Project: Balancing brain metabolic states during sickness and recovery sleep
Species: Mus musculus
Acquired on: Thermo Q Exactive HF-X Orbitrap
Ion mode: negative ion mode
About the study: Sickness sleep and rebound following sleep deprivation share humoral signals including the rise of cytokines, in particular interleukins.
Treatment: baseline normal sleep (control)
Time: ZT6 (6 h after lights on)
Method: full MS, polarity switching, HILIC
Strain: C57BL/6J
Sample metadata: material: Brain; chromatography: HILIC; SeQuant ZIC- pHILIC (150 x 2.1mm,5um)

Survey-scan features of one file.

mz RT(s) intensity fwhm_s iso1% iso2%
214.1448 107 2.4e5 4 - -
88.9879 107 1.3e5 37 - -
106.0409 108 3.0e6 7 - -
85.0294 108 2.4e6 6 - -
186.1134 108 5.2e5 4 - -
297.1343 108 4.7e5 6 - -
100.0403 108 3.0e5 20 - -
133.0519 108 2.3e5 16 - -
245.1028 108 1.9e5 4 - -
122.0359 108 1.9e5 17 - -
141.0556 108 1.8e5 16 - -
112.0403 108 1.4e5 35 - -
123.0563 110 1.2e6 6 - -
78.9590 110 1.0e6 4 - -
244.1189 110 8.3e5 9 12 -
201.1132 110 6.2e5 4 - -
310.1295 110 6.0e5 3 - -
143.0348 110 4.7e5 6 - -
156.0665 110 4.4e5 4 - -
170.0822 110 3.9e5 4 - -
137.0355 110 3.6e5 6 - -
226.1084 110 3.6e5 6 - -
194.0491 110 3.4e5 3 - -
157.0504 110 3.2e5 9 - -
312.1451 110 3.2e5 3 - -
208.0648 110 2.9e5 6 - -
173.0453 110 2.2e5 11 - -
187.0611 110 2.0e5 22 - -
122.0722 110 1.9e5 6 - -
111.0086 110 1.8e5 6 - -
201.0767 110 1.8e5 11 - -
185.0453 110 1.8e5 4 - -
73.0294 111 2.3e6 9 - -
102.0559 111 9.2e5 12 - -
187.0975 111 8.1e5 6 - -
202.0386 111 5.8e5 4 - -
146.0458 111 3.4e5 6 - -
133.9916 111 3.4e5 7 - -
215.0923 111 2.6e5 13 - -
80.9651 111 2.4e5 25 - -
161.0454 111 2.3e5 15 - -
402.1766 111 2.1e5 6 - -
178.9031 111 1.9e5 24 - -
94.9926 111 1.8e5 10 - -
167.0529 111 1.4e5 8 - -
169.0981 112 3.5e6 8 9 -
89.0243 112 2.3e6 11 3 -
188.0927 112 1.8e6 7 8 -
96.9695 112 1.7e6 18 - -
170.9968 112 1.3e6 13 - -
234.9233 112 7.6e5 9 - -
237.0914 112 7.5e5 5 - -
242.1033 112 5.6e5 12 - -
147.0297 112 4.3e5 6 - -
140.0716 112 3.1e5 16 - -
189.0767 112 2.9e5 15 - -
159.0661 112 2.9e5 13 - -
252.9339 112 2.6e5 9 - -
229.0716 112 2.0e5 9 - -
215.0561 112 2.0e5 12 - -
243.0873 112 1.8e5 10 - -
227.0924 112 1.7e5 9 - -
192.1029 112 1.4e5 18 - -
138.0195 113 3.4e6 16 - -
123.0215 113 3.0e6 10 - -
156.9460 113 1.5e6 7 - -
86.9746 113 4.3e5 10 - -
308.0574 113 4.1e5 11 - -
334.1094 113 2.8e5 8 - -
386.0444 113 2.3e5 9 - -
408.0263 113 1.5e5 9 - -
171.0661 114 5.7e5 16 - -
200.9989 114 2.5e5 10 - -
222.9468 114 1.5e5 9 - -
274.8822 114 1.4e5 8 - -
128.0352 115 2.5e6 9 5 -
139.0164 115 3.0e5 13 - -
124.0402 115 2.7e5 27 - -
184.0613 115 2.0e5 13 - -
196.9385 115 2.0e5 10 - -
377.1420 116 6.4e5 24 - -
195.9057 116 4.3e5 16 - -
94.9902 116 2.4e5 10 - -
123.9803 116 2.2e5 22 - -
192.9112 116 1.8e5 13 - -
143.9155 116 1.7e5 15 - -
194.9057 117 2.9e6 19 - -
129.0920 117 2.2e6 7 - -
117.9286 117 7.6e5 22 - -
114.9339 117 3.7e5 20 - -
272.8832 117 3.4e5 16 - -
306.0765 117 2.2e5 17 - -
100.9855 117 1.8e5 37 - -
328.0162 117 1.5e5 26 - -
206.0466 120 3.5e5 21 - -
150.0040 120 3.5e5 15 - -
118.9267 120 2.1e5 24 - -
154.9473 120 1.7e5 12 - -
202.9627 120 1.4e5 13 - -
157.1232 121 3.9e6 3 - -
75.0052 121 1.2e6 4 - -
121.0294 122 3.8e6 10 - -
143.1076 122 3.0e6 7 - -
129.0920 122 2.6e6 15 - -
75.0120 122 1.1e6 4 - -
166.0509 122 3.0e5 19 - -
248.9731 122 2.4e5 32 - -
173.0819 122 1.5e5 21 - -
74.9966 123 7.5e5 7 - -
117.0920 123 2.2e5 54 - -
179.0559 123 2.0e5 35 - -
75.0145 124 2.3e6 7 8 -
172.9577 124 6.3e5 20 - -
122.9964 124 3.0e5 19 - -
539.2520 124 2.1e5 11 - -
250.0365 124 1.7e5 30 - -
283.2548 125 3.3e5 13 - -
450.3072 125 1.6e5 9 - -
138.0197 126 3.2e6 9 - -
283.2761 126 2.1e5 10 - -
283.2272 126 1.9e5 10 - -
283.2728 128 4.2e5 17 - -
355.0978 128 2.7e5 21 - -
89.0427 128 1.6e5 7 - -
138.0195 129 3.5e6 12 - -
283.2832 129 1.9e6 21 - -
413.1968 129 2.1e5 21 - -
101.0608 130 3.7e6 8 - -
93.0345 130 3.5e6 17 - -
105.0192 130 2.8e5 7 - -
214.9881 130 1.6e5 20 - -
73.0295 131 2.3e6 18 - -
213.1859 132 2.2e5 15 - -
221.1182 133 2.1e5 26 - -
199.1337 133 1.4e5 11 - -
87.0450 134 3.2e6 20 - -
143.1076 135 3.3e6 12 - -
149.0027 136 2.2e5 10 - -
106.0409 139 1.8e6 4 - -
180.0664 139 1.5e5 9 - -
166.9935 140 1.5e6 46 - -
75.0208 140 9.0e5 7 - -
93.0344 143 3.7e6 8 - -
87.0450 143 3.5e6 9 - -
84.0090 143 2.3e6 24 - -
179.0113 143 1.4e6 40 7 -
109.0405 143 1.3e6 6 - -
107.0361 143 9.6e5 8 - -
120.0565 143 5.8e5 8 - -
163.0621 143 5.3e5 4 - -
108.9961 143 3.5e5 37 - -
242.0070 143 2.2e5 18 - -
185.1181 143 1.6e5 19 - -
135.9708 144 3.9e5 39 - -
168.0300 144 1.6e5 39 - -
258.9209 144 1.6e5 36 - -
215.0672 145 2.0e5 18 - -
75.0145 149 8.4e5 4 13 -
75.0204 149 6.7e5 7 - -
93.0344 150 3.4e6 4 - -
143.1075 150 2.9e6 6 - -
199.1702 150 9.0e5 147 - -
134.0470 150 1.6e5 9 - -
75.0098 151 3.1e6 7 - -
91.0300 151 1.1e6 4 - -
75.0209 151 5.3e5 7 - -
241.2172 152 3.6e5 207 - -
143.1076 153 3.1e6 7 - -
279.2328 153 1.4e5 35 - -
93.0345 154 3.6e6 12 - -
129.0920 154 2.2e6 10 - -
84.0090 154 1.4e6 11 - -
141.0111 154 2.0e5 36 - -
185.0566 154 1.5e5 13 - -
87.0450 156 3.3e6 12 - -
75.0135 156 1.6e6 5 - -
253.2172 156 3.6e5 202 - -
112.9854 157 1.0e6 11 - -
115.0035 157 2.9e5 73 - -
173.0830 157 2.2e5 5 - -
89.0243 158 1.3e6 41 - -
83.0250 159 2.8e6 8 - -
76.9879 159 4.8e5 7 - -
133.0518 160 9.8e5 9 - -
130.9440 160 7.3e5 7 - -
147.0675 160 6.4e5 9 - -
115.9205 160 5.5e5 8 - -
242.1761 160 1.8e5 39 - -
100.9335 160 1.7e5 8 - -
154.0872 161 9.8e5 33 - -
101.0243 161 6.7e5 643 - -
248.5816 161 5.2e5 25 - -
166.0509 161 2.3e5 6 - -
76.0120 162 2.7e6 7 - -
241.0721 162 6.9e5 22 - -
93.0345 163 3.2e6 7 - -
129.0920 163 2.1e6 5 - -
75.0036 163 1.2e6 15 - -
152.0715 163 1.4e5 33 - -
132.0566 165 3.6e6 5 - -
120.0566 165 3.1e6 5 - -
133.0518 165 3.1e6 3 - -
130.0409 165 2.4e6 5 - -
121.0518 165 2.3e6 5 - -
131.0362 165 2.0e6 5 - -
147.0675 165 1.9e6 3 - -
105.0457 165 1.8e6 6 10 -
118.0409 165 1.8e6 5 - -
186.0784 165 1.4e6 7 - -
171.0676 165 1.3e6 5 - -
159.0676 165 1.2e6 5 - -
138.0671 165 1.1e6 5 - -
172.0628 165 1.0e6 5 - -
144.0565 165 8.3e5 6 - -
173.0832 165 8.0e5 5 - -
162.0672 165 7.1e5 7 - -
162.0784 165 7.0e5 5 - -
189.0781 165 5.7e5 7 - -
116.0253 165 5.5e5 5 - -
134.0597 165 4.6e5 6 - -
174.0783 165 4.6e5 7 - -
184.0627 165 4.3e5 6 - -
158.0471 165 4.3e5 5 - -
75.0107 165 4.0e5 11 - -
119.0613 165 3.7e5 5 - -
185.0822 165 3.7e5 6 - -
140.0464 165 3.7e5 25 - -
202.0733 165 3.6e5 12 - -
187.0623 165 3.2e5 5 - -
160.0515 165 2.6e5 6 - -
203.0937 165 2.5e5 5 - -
198.9542 165 2.4e5 43 - -
260.1290 165 2.0e5 21 - -
174.0671 165 2.0e5 10 - -
143.0362 165 1.9e5 8 - -
173.0467 165 1.8e5 11 - -
234.0642 165 1.6e5 16 - -
179.0113 166 1.3e6 21 5 -
84.0090 166 1.2e6 6 - -
150.0041 166 4.0e5 25 - -
155.0352 166 2.0e5 17 - -
307.1661 166 1.6e5 38 - -
125.0719 166 1.5e5 17 - -
137.9404 167 2.7e6 14 - -
75.0139 167 1.4e6 3 - -
75.0063 167 3.4e5 7 - -
76.0121 168 2.8e6 4 - -
79.0301 168 1.5e5 17 - -
311.1685 170 9.4e5 28 - -
239.1400 170 4.7e5 44 18 -
293.1794 170 2.9e5 30 - -
98.9667 170 1.9e5 21 - -
177.0919 170 1.7e5 281 - -
235.1212 170 1.6e5 29 - -
282.2517 170 1.4e5 44 - -
325.1841 171 9.0e5 28 19 -
116.9343 171 3.9e5 26 - -
339.1997 171 3.5e5 31 - -
255.0877 171 2.0e5 29 - -
207.0120 171 1.6e5 24 - -
497.1672 171 1.4e5 18 - -
76.9879 172 1.6e6 10 - -
99.0199 172 1.1e6 8 - -
69.0094 172 8.2e5 7 - -
82.0298 172 8.2e5 8 - -
86.0247 172 7.1e5 22 - -
125.0355 172 3.7e5 12 - -
97.0042 172 3.6e5 8 - -
158.0722 172 3.4e5 11 - -
191.0937 172 2.9e5 10 - -
156.0566 172 2.8e5 9 - -
98.0359 172 2.1e5 8 - -
85.0043 172 2.0e5 12 - -
102.0195 172 1.7e5 30 - -
84.0454 172 1.6e5 26 - -
74.0247 172 1.5e5 10 - -
117.0457 172 1.5e5 27 - -
143.0362 172 1.5e5 9 - -
255.0998 172 1.5e5 7 - -
162.0308 172 1.4e5 14 - -
141.0668 172 1.4e5 14 - -
116.0352 172 1.4e5 41 - -
248.0799 174 2.1e6 24 - -
133.9916 174 1.3e6 7 - -
80.9651 174 3.0e5 120 - -
249.0777 174 2.1e5 25 - -
309.1742 174 2.1e5 31 - -
312.1718 174 1.7e5 29 - -
138.9406 174 1.6e5 15 - -
118.9267 174 1.5e5 29 - -
112.9855 175 1.5e6 21 - -
208.0648 175 1.1e6 6 - -
85.0294 175 8.6e5 29 - -
114.9361 175 8.5e5 25 - -
200.0941 175 5.8e5 9 - -
139.9379 175 5.2e5 18 - -
297.1527 175 4.9e5 28 - -
279.1633 175 4.1e5 31 - -
275.1686 175 2.9e5 25 - -
96.0090 175 2.9e5 11 - -
157.0504 175 2.7e5 19 - -
238.1084 175 2.5e5 27 - -
397.1979 175 2.5e5 6 - -
123.0199 175 2.5e5 9 - -
136.9912 175 2.4e5 3 - -
114.9340 175 2.4e5 24 - -
241.5738 175 2.3e5 9 - -
119.0249 175 2.2e5 11 - -
109.9419 175 2.1e5 21 - -
94.0297 175 2.0e5 34 - -
242.9944 175 1.8e5 4 - -
240.1002 175 1.7e5 9 - -
303.1997 175 1.6e5 26 - -
223.0736 175 1.5e5 8 - -
304.1664 175 1.5e5 8 - -
132.0566 176 3.5e6 8 8 20
120.0566 176 3.1e6 8 - -
92.0254 176 3.0e6 8 - -
133.0518 176 2.8e6 8 - -
130.0409 176 2.7e6 7 - -
121.0518 176 2.4e6 9 - -
163.0624 176 2.3e6 8 - -
131.0362 176 2.3e6 8 - -
105.0458 176 2.1e6 8 - -
147.0675 176 1.9e6 8 - -
136.0515 176 1.8e6 9 - -
186.0784 176 1.8e6 8 6 -
134.0359 176 1.6e6 9 - -
118.0409 176 1.6e6 8 - -
157.0519 176 1.5e6 9 - -
148.0515 176 1.5e6 8 - -
171.0677 176 1.5e6 9 - -
124.0514 176 1.4e6 10 - -
159.0676 176 1.4e6 8 - -
172.0628 176 1.3e6 8 - -
110.0358 176 1.3e6 8 - -
122.0358 176 1.3e6 9 - -
150.0671 176 1.3e6 8 - -
138.0671 176 1.2e6 8 - -
111.0563 176 1.2e6 9 - -
81.0457 176 1.1e6 9 - -
135.0675 176 9.7e5 7 - -
162.0784 176 9.5e5 7 - -
173.0832 176 8.8e5 8 - -
68.0141 176 8.6e5 8 - -
97.0406 176 8.4e5 9 - -
198.0783 176 8.3e5 8 - -
175.0624 176 8.3e5 9 - -
108.0566 176 8.2e5 8 - -
144.0566 176 8.1e5 8 - -
108.0202 176 8.0e5 8 - -
162.0672 176 7.9e5 8 - -
90.0097 176 7.9e5 7 - -
116.0253 176 7.8e5 8 - -
134.0722 176 7.6e5 8 - -
308.1630 176 7.6e5 4 - -
96.0566 176 7.5e5 8 - -
104.0254 176 7.5e5 8 - -
146.0722 176 7.2e5 8 - -
161.0831 176 7.0e5 9 - -
213.0893 176 6.8e5 9 - -
241.9961 176 6.7e5 4 - -
189.0781 176 6.2e5 8 - -
174.0784 176 5.9e5 8 - -
149.0467 176 5.9e5 9 - -
225.0893 176 5.4e5 11 - -
184.0628 176 5.2e5 9 - -
148.0627 176 4.9e5 10 - -
114.0195 176 4.8e5 8 - -
93.0093 176 4.6e5 8 - -
65.9984 176 4.5e5 16 - -
160.0627 176 4.4e5 12 - -
146.0359 176 4.3e5 9 - -
158.0471 176 4.3e5 9 - -
212.0941 176 4.3e5 9 - -
188.0941 176 4.3e5 7 - -
126.0307 176 4.2e5 37 - -
187.0622 176 4.0e5 8 - -
135.0563 176 4.0e5 8 - -
190.0733 176 3.9e5 11 - -
161.0466 176 3.9e5 9 - -
202.0733 176 3.8e5 9 - -
204.0889 176 3.8e5 8 - -
216.0889 176 3.8e5 10 - -
72.9931 176 3.8e5 23 - -
239.1049 176 3.5e5 9 - -
173.0466 176 3.5e5 9 - -
112.9991 176 3.3e5 8 - -
201.0893 176 3.2e5 10 - -
183.0675 176 3.2e5 9 - -
84.0284 176 3.1e5 9 - -
84.0203 176 3.1e5 8 - -
210.0784 176 3.1e5 7 - -
119.0613 176 3.1e5 8 - -
160.0515 176 3.1e5 8 - -
187.0736 176 3.1e5 10 - -
165.0780 176 3.0e5 12 - -
164.0827 176 3.0e5 22 - -
188.0577 176 2.9e5 10 - -
135.0311 176 2.9e5 11 - -
